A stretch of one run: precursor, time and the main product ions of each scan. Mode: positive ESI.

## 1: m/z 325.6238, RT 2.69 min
DOMINANT (50-100%)	282.1024 95.0478 297.1138 273.0913
INTERMEDIATE (15-50%)	271.1012 251.0965 171.9888 116.0034 285.1054 294.1025 188.0638 197.0974 253.0983 127.0417 97.9913 198.0811 243.0626 252.0850

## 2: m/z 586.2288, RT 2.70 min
DOMINANT (50-100%)	380.1711 586.2295
INTERMEDIATE (15-50%)	207.0650 218.1187 381.1732
MINOR (0-15%)	175.0398 200.1085 174.0889 219.1227 382.1801 208.0674 329.0523

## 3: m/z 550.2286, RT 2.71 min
DOMINANT (50-100%)	224.1077 242.1197
INTERMEDIATE (15-50%)	207.0699 225.1110
MINOR (0-15%)	175.0397 105.0317 326.1213 249.1223 405.1772 511.1891 301.1142 526.5076 325.0519 548.1560 259.0845 536.5354 404.1540 288.0580

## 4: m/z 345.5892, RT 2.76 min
DOMINANT (50-100%)	105.0334 224.1074 279.0438
INTERMEDIATE (15-50%)	183.1139 219.0244 142.9959 303.1014 225.1134 238.0341 255.0357 177.0035 280.0406 264.9731 147.9546
MINOR (0-15%)	312.0960 191.0368 237.0327 321.0423

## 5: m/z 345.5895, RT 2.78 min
DOMINANT (50-100%)	224.1048 279.0431 105.0334
INTERMEDIATE (15-50%)	219.0129 303.0932 255.0393 325.0959 177.0100 280.0557 329.1222 268.9848 323.1060 337.0574 225.0448 207.0325 208.0725 222.0843 225.1123

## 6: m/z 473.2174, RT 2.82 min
DOMINANT (50-100%)	473.2217 207.0661
INTERMEDIATE (15-50%)	427.2111 455.2218 222.0750 229.0876 249.1268 161.0592 243.1026 470.8001 227.1116 191.0397 414.1999 470.1263 187.0795 339.1934 369.1149 244.0507

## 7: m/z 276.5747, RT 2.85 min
DOMINANT (50-100%)	207.0662 175.0397 222.0488
INTERMEDIATE (15-50%)	256.0619 265.0656 203.0227 147.0443 221.0326 119.0501
MINOR (0-15%)	231.0492 208.0704 161.0142 213.0423 263.0471 124.9918 143.0017 179.0207 239.0452

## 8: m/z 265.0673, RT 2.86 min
DOMINANT (50-100%)	207.0688 175.0383
INTERMEDIATE (15-50%)	256.0656 143.0009 161.0108 221.0367 208.0677 119.0504 222.0477 216.9664 163.0516 179.0550
MINOR (0-15%)	177.0221 257.0676 179.0253 124.9853 223.0552 105.0349

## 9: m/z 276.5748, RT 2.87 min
DOMINANT (50-100%)	207.0650 222.0486
INTERMEDIATE (15-50%)	256.0602 147.0446 175.0411 265.0654 161.0144 221.0363 234.9549 252.9629 124.9917
MINOR (0-15%)	203.0221 143.0022 179.0234 233.0585 263.0394 245.0394 176.0407

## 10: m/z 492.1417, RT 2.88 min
DOMINANT (50-100%)	207.0653
INTERMEDIATE (15-50%)	409.1103 175.0411 208.0683 369.1177
MINOR (0-15%)	247.0955 177.0568 351.1051 410.1185 349.0688 147.0427 410.0905 391.1102 469.1075 229.0759 310.1069 489.2212 245.0874

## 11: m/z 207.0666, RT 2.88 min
DOMINANT (50-100%)	207.0673
INTERMEDIATE (15-50%)	175.0381 191.0528 184.9673
MINOR (0-15%)	162.0074 147.0434 143.9967 179.0668 192.0566 175.0089 149.0284 125.9929 140.9875 121.0575 154.0641 167.0479 148.0494 191.1391

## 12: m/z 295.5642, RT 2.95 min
DOMINANT (50-100%)	189.0532 259.0985 284.0596
INTERMEDIATE (15-50%)	293.0563 245.0858 203.0692 227.0736 147.0425 131.0476 127.0353 237.0751 210.9076 239.1076 267.0321 275.0468 285.1204 111.0472 135.0421

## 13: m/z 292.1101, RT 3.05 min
DOMINANT (50-100%)	292.1090
INTERMEDIATE (15-50%)	251.0714 157.0754
MINOR (0-15%)	221.0405 175.0440 245.0167 226.7845 253.2278 268.0891 273.0720 98.0323 105.0796 161.1338 219.0205 275.1019 131.0732 258.0774 195.0195

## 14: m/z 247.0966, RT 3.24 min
DOMINANT (50-100%)	247.0999
INTERMEDIATE (15-50%)	175.0402 229.0850 245.1660 213.0544 189.0496 245.1171 171.0788 192.0620
MINOR (0-15%)	133.0308 155.0887 187.0770 245.0815 161.0963 230.0947 234.9908 185.0962 214.9169

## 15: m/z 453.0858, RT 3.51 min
DOMINANT (50-100%)	203.0704
INTERMEDIATE (15-50%)	245.0803
MINOR (0-15%)	187.0388 175.0393 204.0753 246.0823

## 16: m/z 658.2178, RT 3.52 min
DOMINANT (50-100%)	635.2015
INTERMEDIATE (15-50%)	485.1853 467.1775 636.2075 449.1673 589.1924 486.1993
MINOR (0-15%)	371.1540 617.1990 393.1120 607.2034 207.0688 503.1978 655.2874 372.1659 389.1583 483.2119 353.1403

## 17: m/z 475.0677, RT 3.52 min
DOMINANT (50-100%)	475.0681
INTERMEDIATE (15-50%)	175.0430 285.0743 229.0833 203.0689
MINOR (0-15%)	185.0944 267.0631 459.2721 372.0619 187.0421 147.0459 171.0742 191.0855 335.1653 209.1572 370.2217 207.0676 225.0335

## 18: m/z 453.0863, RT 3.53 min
DOMINANT (50-100%)	203.0705
INTERMEDIATE (15-50%)	245.0787 175.0407 204.0741 288.0906
MINOR (0-15%)	246.0828 187.0352 289.0976 199.0396 288.0379 203.0193 423.1300 203.1814 417.8832 453.0843 186.9981 289.1413 346.1059

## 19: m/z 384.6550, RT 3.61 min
DOMINANT (50-100%)	384.6568
INTERMEDIATE (15-50%)	221.0776 375.6538 363.1484 320.1414
MINOR (0-15%)	382.2486 258.0853 364.1195 223.0529 300.1218 362.0936 271.1018 166.9887 116.9892 239.1006 345.0934 161.0591 181.0465

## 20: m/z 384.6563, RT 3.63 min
DOMINANT (50-100%)	384.6552
INTERMEDIATE (15-50%)	348.6512 353.1004 353.0347 221.0799 256.0674 153.0746 180.9849
MINOR (0-15%)	272.0728 373.7356 244.0882 345.6765 203.1714 280.8542 105.0347 210.0019 321.1157 136.0751

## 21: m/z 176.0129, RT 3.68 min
DOMINANT (50-100%)	176.0141 158.0036
INTERMEDIATE (15-50%)	156.9613 152.0499 99.0492 142.9820 167.0291 134.9881
MINOR (0-15%)	143.9619 157.1095 145.0183 158.9837 125.0033 149.1335 153.0057 152.9774 146.9439 157.9669

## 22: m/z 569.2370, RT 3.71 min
DOMINANT (50-100%)	567.3527 465.2234 569.2412
INTERMEDIATE (15-50%)	242.1145 405.2083 454.2655 507.2308 355.1947 185.0910 327.2022 421.2346 465.1632 525.1785 466.2209
MINOR (0-15%)	167.0841 426.2692 548.2293 242.0910

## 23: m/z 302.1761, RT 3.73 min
DOMINANT (50-100%)	284.1676 259.1000
INTERMEDIATE (15-50%)	243.1135 229.1453 180.0718 132.0596 202.1253 212.1397 252.0494 290.0822 215.0985 209.0896 242.0813 294.1472 206.1015 202.9895 210.1255 166.0575

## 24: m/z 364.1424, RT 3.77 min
DOMINANT (50-100%)	280.1191 263.0968 271.1177 272.0992 250.1066 259.1109 293.1056 302.1131 241.0980 281.1059
INTERMEDIATE (15-50%)	279.1079 215.0861 332.1194 116.9868 310.1273 301.1247 225.1143 198.1025

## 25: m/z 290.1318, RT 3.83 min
DOMINANT (50-100%)	290.1299
INTERMEDIATE (15-50%)	130.0648 233.1089 245.0820
MINOR (0-15%)	288.0887 161.0697 273.0602 200.1082 258.0396 203.0686 275.0765 230.0434 288.1566 124.9271 105.0381 178.0519 131.0714 270.1509

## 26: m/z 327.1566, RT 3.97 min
DOMINANT (50-100%)	327.1551
INTERMEDIATE (15-50%)	271.0917 285.1138 239.0719 243.1038
MINOR (0-15%)	284.0950 297.1161 255.0657 241.0502 189.0518 229.0504 325.1262 321.0583 291.0934 293.2956 151.0796 269.0819 167.0837

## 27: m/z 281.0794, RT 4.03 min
DOMINANT (50-100%)	266.1565 216.9993 241.0622 95.9837 181.0911 261.0986 188.9841 226.9256 219.0234
INTERMEDIATE (15-50%)	195.1396 267.0291 278.8597 157.0710 162.0949 202.0263 263.9084 218.0877 224.1029

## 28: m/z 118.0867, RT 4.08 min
DOMINANT (50-100%)	118.0855
MINOR (0-15%)	107.9146

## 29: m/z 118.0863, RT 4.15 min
DOMINANT (50-100%)	118.0856
MINOR (0-15%)	118.1198

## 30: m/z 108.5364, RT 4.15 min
DOMINANT (50-100%)	87.0046
INTERMEDIATE (15-50%)	96.0117 98.0199 100.0261

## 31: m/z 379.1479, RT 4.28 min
DOMINANT (50-100%)	347.1272
INTERMEDIATE (15-50%)	177.0070 316.1260 325.1323 158.9964 307.1209 338.1244 98.9750
MINOR (0-15%)	299.1172 317.1171 285.1232 116.9877 351.2323 95.0506 308.1082 348.1339 235.1000 257.0919

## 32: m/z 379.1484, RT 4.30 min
DOMINANT (50-100%)	347.1264
INTERMEDIATE (15-50%)	307.1208 316.1250 177.0082 325.1324 158.9973 195.0196
MINOR (0-15%)	98.9746 338.1263 303.1367 317.1218 359.1385 225.1692 173.1368 134.9975 351.2368 280.1805 81.0344

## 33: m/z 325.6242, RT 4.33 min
DOMINANT (50-100%)	291.1009 271.0969
INTERMEDIATE (15-50%)	282.0937 239.0705 297.1143 281.1117 260.0991 268.0672 238.0883 297.1976 207.0687 272.0991 303.1137
MINOR (0-15%)	229.0856 243.0636 206.0912 220.0838 201.0862

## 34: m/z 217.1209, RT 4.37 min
DOMINANT (50-100%)	217.1202 193.0598
INTERMEDIATE (15-50%)	162.1407 202.0400 106.9626
MINOR (0-15%)	152.0376 91.0505 176.1234 179.0478 128.9870 170.0431 174.0927 162.0340 203.0449 180.0517 145.0625 95.0867 190.9609

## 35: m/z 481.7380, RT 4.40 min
DOMINANT (50-100%)	472.7279 251.0674 473.7386
INTERMEDIATE (15-50%)	473.2407 229.0685 252.0767 269.0797 89.9727 207.1141 468.2362 270.0889 213.0935 285.1195 397.1811 212.1172 312.1460 438.2348 198.1366

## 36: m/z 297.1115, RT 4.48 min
DOMINANT (50-100%)	297.1113
MINOR (0-15%)	273.0846 193.0934 127.0725 99.0794 295.1358 181.0374 205.0858 240.0995 206.0997 261.1196 289.9341 175.0403 241.0817 268.9535 200.0768 256.0050 262.9569

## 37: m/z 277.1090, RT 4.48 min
DOMINANT (50-100%)	245.0825 277.1099
INTERMEDIATE (15-50%)	252.9670 234.9559 246.0875 221.0425 259.1056 187.0375
MINOR (0-15%)	229.0918 235.8042 257.1402 230.0918 258.9650 227.0853 260.1007 245.0224 257.9781 190.0670

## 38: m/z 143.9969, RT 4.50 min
DOMINANT (50-100%)	122.0215
INTERMEDIATE (15-50%)	104.0070 143.9981
MINOR (0-15%)	131.9612

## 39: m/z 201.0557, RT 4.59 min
DOMINANT (50-100%)	169.0322 187.0455 178.0394 201.0557 176.9788
INTERMEDIATE (15-50%)	172.0865 158.0680 115.0765 129.0677 185.0955 184.0849 160.0311 150.0442 145.0624 194.9887
MINOR (0-15%)	171.0811 145.0853 170.0702

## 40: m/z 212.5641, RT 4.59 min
DOMINANT (50-100%)	168.0139 180.0278 201.0567 191.0227 178.0462 209.0568 143.9936 200.0371 149.0621 176.0364
INTERMEDIATE (15-50%)	169.0378 197.0600 206.0620 98.9547 108.9591 163.0378 131.0578 153.0220

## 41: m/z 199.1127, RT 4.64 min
DOMINANT (50-100%)	199.1140
INTERMEDIATE (15-50%)	184.0915 157.0625 174.9740
MINOR (0-15%)	170.0754 166.0795 171.0835 183.0819 169.0728 128.0607 158.0722 103.0563 158.0010 176.9809 115.0522 120.0693 151.9857 128.0051

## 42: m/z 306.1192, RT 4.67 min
DOMINANT (50-100%)	134.0603 259.0986 283.1033
INTERMEDIATE (15-50%)	291.0842 229.0963 281.0764 260.1027 267.0635 285.0742 282.0844 97.9907 261.1064 182.1021 213.0583 265.0797 171.0776 199.1165 202.0762

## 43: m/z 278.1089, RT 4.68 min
DOMINANT (50-100%)	166.0495 278.1120
INTERMEDIATE (15-50%)	113.0595 121.0276
MINOR (0-15%)	167.0558 133.0270 115.0739 114.0631 246.0862 266.0865 233.0797 246.1119 248.8953 235.9500 248.9379 138.0491

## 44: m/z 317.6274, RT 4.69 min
DOMINANT (50-100%)	282.0956 283.1014 243.0949
INTERMEDIATE (15-50%)	252.1023 259.0984 234.0904 315.1211 305.1148 247.0795 221.0810 195.0789 297.0653 255.0904 296.0774 85.0648 246.0944 222.0688 231.2849

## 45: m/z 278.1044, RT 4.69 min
DOMINANT (50-100%)	166.0496
INTERMEDIATE (15-50%)	278.1046 113.0613 121.0288
MINOR (0-15%)	246.0768 85.0641 167.0649 175.0569 235.9581 254.9536 245.0826 80.9471 259.0809 152.9312 155.0446 157.0560 266.0700 272.0547

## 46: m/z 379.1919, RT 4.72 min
DOMINANT (50-100%)	159.0088
INTERMEDIATE (15-50%)	379.1921
MINOR (0-15%)	95.0107 371.1091 303.0616 266.0709 161.0103

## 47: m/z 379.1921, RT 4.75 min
DOMINANT (50-100%)	159.0096
INTERMEDIATE (15-50%)	379.1915
MINOR (0-15%)	95.0106 336.0660 290.0839 313.1360 187.1137 271.0910

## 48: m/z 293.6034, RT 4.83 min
DOMINANT (50-100%)	282.0917
INTERMEDIATE (15-50%)	260.0982 252.1479 175.1223
MINOR (0-15%)	188.9924 193.0025 291.0910 284.7869 185.0958 199.0641 262.0877 193.0701 251.0705 191.0884 135.0357 248.0836 280.1982 80.0214

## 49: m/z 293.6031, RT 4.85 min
DOMINANT (50-100%)	282.0957
INTERMEDIATE (15-50%)	175.0365
MINOR (0-15%)	252.0697 251.0913 147.0899 253.1605 291.1017 282.1637 268.1013 181.1008 275.1312 80.9493 144.0510 161.0582 260.1147 157.0993 175.0764 195.0844

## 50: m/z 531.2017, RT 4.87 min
DOMINANT (50-100%)	493.1818
INTERMEDIATE (15-50%)	490.1736 161.0600 477.1876 483.1687 494.1939 486.6989 471.2042 486.1836 490.6768 244.1313 491.1888 499.1857
MINOR (0-15%)	489.2177 133.0646 499.6805 511.1897 501.1783

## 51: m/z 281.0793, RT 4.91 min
DOMINANT (50-100%)	281.0813
INTERMEDIATE (15-50%)	144.0820
MINOR (0-15%)	145.0834 92.0565 220.1092 225.0438 269.1244 202.0665 275.0410 176.0280 117.0667 144.0289 217.1223 259.0549 263.0873 217.0296 145.0399 101.0604

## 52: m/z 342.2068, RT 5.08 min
DOMINANT (50-100%)	340.1176 342.2101
INTERMEDIATE (15-50%)	180.0665 286.0723 258.0777
MINOR (0-15%)	284.0583 181.0722 281.0778 283.0830 244.0420 308.0711 282.0809 121.0307 170.0869 212.0686 279.1140 162.1427 254.9380

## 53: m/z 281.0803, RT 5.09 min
DOMINANT (50-100%)	281.0795
MINOR (0-15%)	206.0588 152.9540 98.9786 161.1107 193.9424 240.9133 219.1000 216.9110 157.0223 261.1130 229.0850 230.9291 248.0828 202.1216 261.0041 198.9992 229.9963

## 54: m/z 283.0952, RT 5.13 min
DOMINANT (50-100%)	283.0967
MINOR (0-15%)	266.1559 175.0344 105.0327 273.7724 252.0011 271.1350 269.9268 261.9162 172.1283 216.9436 221.1027 214.9258 259.0302 231.9872 204.8882 196.1157 281.1653

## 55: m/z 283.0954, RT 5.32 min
DOMINANT (50-100%)	283.0981
INTERMEDIATE (15-50%)	249.1177
MINOR (0-15%)	181.0923 258.0862 196.1119 267.0509 268.9574 169.0989 121.0998 199.0783 135.0754 246.0892 253.0111 169.0336 210.1386 212.1099 221.1184 241.0605

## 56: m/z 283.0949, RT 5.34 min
DOMINANT (50-100%)	283.0976
INTERMEDIATE (15-50%)	267.0612 259.0781 281.0758 239.0959 210.0546
MINOR (0-15%)	170.0714 239.1654 271.0941 216.8921 219.0691 236.1080 238.0148 269.0652 273.0858 93.0698 149.0621 241.9875

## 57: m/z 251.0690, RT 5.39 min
DOMINANT (50-100%)	251.0691

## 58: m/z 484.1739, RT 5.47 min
DOMINANT (50-100%)	256.0949 229.0864 251.0683 252.0726
INTERMEDIATE (15-50%)	253.0744 379.0923 370.0863 269.0798 259.0977 213.0557 265.0533 456.1041
MINOR (0-15%)	270.0849 271.0859 257.0978 365.1103 230.0895 175.0397

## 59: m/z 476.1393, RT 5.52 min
DOMINANT (50-100%)	251.0689
INTERMEDIATE (15-50%)	229.0868 269.0794 371.1050
MINOR (0-15%)	266.0705 230.0904 252.0729 380.1086 303.0533 476.1388 257.0644 175.0386 275.0755 270.0825

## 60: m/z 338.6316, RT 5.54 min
DOMINANT (50-100%)	337.1057
INTERMEDIATE (15-50%)	176.0218 116.9866 158.0140 98.9755 234.0982
MINOR (0-15%)	95.0456 265.0888 249.1324 153.0102 181.0283 235.1116 239.1062 229.1021 169.0597 236.0814 214.0805 140.0041

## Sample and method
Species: Citrus sinensis
MS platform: maXis 4G
Preparation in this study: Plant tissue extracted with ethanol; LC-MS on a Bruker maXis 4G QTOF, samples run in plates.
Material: Roots
Hlb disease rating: 3.5
Strain: Hamlin
Genotype: rootstock: Swingle
Data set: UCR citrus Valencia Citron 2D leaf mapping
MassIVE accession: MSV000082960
